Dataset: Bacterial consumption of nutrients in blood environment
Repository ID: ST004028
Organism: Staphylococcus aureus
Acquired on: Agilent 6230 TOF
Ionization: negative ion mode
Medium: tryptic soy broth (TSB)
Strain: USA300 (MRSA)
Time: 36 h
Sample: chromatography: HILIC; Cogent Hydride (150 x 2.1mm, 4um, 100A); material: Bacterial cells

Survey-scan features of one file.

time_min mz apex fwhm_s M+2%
11.02 134.867 8.7e4 20 -
11.05 373.065 2.1e5 26 -
11.05 295.049 1.4e5 76 40
11.05 497.171 6.6e4 74 -
11.05 322.068 6.1e4 37 9
11.05 305.078 5.6e4 109 -
11.09 197.962 8.2e4 28 -
11.12 96.960 1.5e5 89 -
11.12 170.943 9.4e4 27 -
11.14 102.956 7.5e4 98 -
11.20 264.147 7.9e4 6 28
11.20 342.163 7.0e4 5 -
11.30 263.090 3.4e5 5 35
11.30 341.106 1.6e5 5 -
11.30 465.212 1.5e5 5 -
11.35 673.316 6.9e4 4 -
11.37 687.418 3.1e5 5 11
11.37 217.056 1.4e5 6 -
11.37 629.308 5.4e4 4 -
11.39 268.054 1.7e6 6 1
11.39 309.131 1.6e6 4 2
11.39 154.061 1.5e6 6 1
11.39 392.160 6.3e5 7 7
11.39 190.037 5.7e5 7 33
11.39 331.113 6.5e4 4 -
11.40 453.210 1.2e5 4 -
11.40 477.281 7.9e4 7 -
11.42 524.247 7.3e5 4 -
11.42 746.355 1.0e5 4 -
11.42 673.399 6.0e4 5 -
11.44 574.335 4.7e6 4 7
11.44 688.331 3.5e5 4 -
11.44 812.433 2.6e5 4 16
11.44 387.224 1.4e5 4 -
11.44 423.233 5.7e4 5 -
11.45 431.181 2.6e5 4 34
11.45 520.288 1.2e5 5 -
11.45 633.303 1.2e5 3 -
11.45 675.383 1.2e5 5 -
11.45 645.369 9.2e4 5 -
11.45 444.248 8.5e4 3 -
11.45 661.366 7.6e4 4 -
11.45 509.198 7.0e4 4 -
11.45 669.343 6.7e4 4 -
11.45 357.249 6.3e4 5 -
11.45 463.265 6.2e4 8 -
11.47 555.350 1.1e6 5 -
11.47 395.204 3.0e5 4 -
11.47 454.302 2.2e5 4 -
11.47 420.234 1.3e5 6 -
11.47 511.323 1.1e5 4 -
11.47 258.181 1.1e5 4 -
11.47 324.167 7.7e4 4 -
11.47 329.218 6.2e4 6 -
11.47 541.334 6.1e4 4 -
11.49 389.218 1.5e5 4 -
11.49 617.312 1.3e5 4 -
11.49 345.213 1.2e5 8 5
11.49 359.227 8.1e4 6 -
11.49 315.202 6.9e4 10 -
11.49 343.233 5.8e4 5 -
11.50 259.077 7.8e4 5 -
11.52 465.246 8.9e4 7 -
11.52 331.197 8.2e4 5 -
11.54 487.287 4.8e5 6 -
11.54 547.288 1.8e5 7 -
11.54 435.235 1.0e5 8 -
11.55 295.049 1.9e5 13 39
11.55 281.072 1.2e5 16 -
11.55 131.081 1.2e5 10 -
11.55 305.077 1.2e5 15 -
11.55 405.178 1.1e5 7 -
11.55 497.172 9.9e4 14 -
11.55 527.317 7.1e4 7 -
11.55 313.184 6.7e4 9 -
11.57 237.090 1.5e6 20 6
11.57 145.097 5.5e5 11 -
11.57 451.230 2.1e5 8 -
11.57 277.187 1.6e5 9 -
11.57 191.102 1.0e5 12 -
11.57 642.293 8.4e4 9 -
11.57 322.068 7.4e4 21 9
11.59 291.202 4.3e5 10 3
11.59 154.061 1.8e5 12 -
11.59 181.073 1.2e5 14 37
11.59 406.217 1.2e5 12 -
11.59 632.340 8.7e4 7 11
11.59 301.187 8.3e4 8 -
11.59 241.086 7.3e4 14 8
11.62 180.972 1.4e5 20 -
11.62 543.296 6.0e4 9 -
11.64 246.145 3.5e5 6 -
11.64 331.162 1.2e5 4 -
11.64 381.188 8.4e4 7 -
11.64 526.250 7.7e4 13 -
11.65 412.255 3.6e5 8 4
11.65 282.121 1.4e5 7 -
11.69 343.127 3.8e5 17 34
11.69 549.278 3.6e5 9 7
11.69 644.309 1.9e5 9 13
11.72 444.228 1.2e6 13 9
11.72 545.261 1.4e5 12 -
11.72 855.493 8.4e4 10 18
11.74 307.150 8.0e5 17 3
11.74 480.205 1.5e5 9 41
11.74 558.221 1.5e5 8 11
11.74 682.326 7.7e4 12 19
11.74 580.203 6.9e4 9 -
11.79 421.143 1.3e5 16 4
11.80 515.265 1.8e5 9 -
11.80 373.065 1.6e5 26 8
11.80 135.970 8.5e4 50 -
11.80 202.118 6.3e4 8 -
11.95 170.832 6.6e5 11 82
11.95 168.835 4.4e5 11 -
11.95 174.827 2.6e5 10 -
11.95 176.825 6.8e4 11 -
12.04 483.292 7.2e4 16 6
12.24 469.277 7.8e4 16 7
12.25 718.351 7.8e4 8 11
12.33 677.336 3.6e5 8 9
12.42 160.841 6.2e5 33 -
12.42 162.838 5.4e5 33 -
12.42 164.835 1.8e5 33 -
12.48 300.122 1.8e5 8 33
12.50 378.138 2.9e5 9 2
12.55 771.374 7.4e4 5 12
12.57 96.960 2.3e5 25 -
12.73 652.341 1.7e5 5 10
12.73 870.413 9.7e4 4 18
12.73 801.409 5.7e4 4 12
12.75 659.372 6.9e4 4 -
12.75 515.319 5.7e4 5 -
12.78 373.065 1.7e5 24 7
12.78 180.972 9.3e4 52 -
12.78 395.240 5.8e4 4 -
12.80 248.959 6.3e5 13 1
12.80 492.293 1.3e5 5 -
12.82 342.179 7.8e4 4 30
12.82 420.195 7.0e4 4 -
12.87 516.231 2.9e5 5 5
12.88 647.272 7.5e4 5 12
13.03 629.352 7.8e4 5 9
13.12 178.976 1.3e5 25 -
13.12 1149.580 1.2e5 7 22
13.13 306.936 8.4e4 154 -
13.15 206.971 1.1e5 25 -
13.17 256.954 3.0e5 33 7
13.17 230.954 6.0e4 33 -
13.18 228.965 5.9e4 30 -
13.22 240.959 7.0e4 44 8
14.85 170.832 5.4e4 124 -
15.40 164.835 1.4e5 138 -
15.40 255.821 9.6e4 140 98
15.47 160.841 4.8e5 138 89
15.65 197.962 1.5e5 20 -
18.05 187.860 5.6e4 338 -
21.89 235.952 8.7e4 271 -
21.94 208.934 1.5e5 10 -
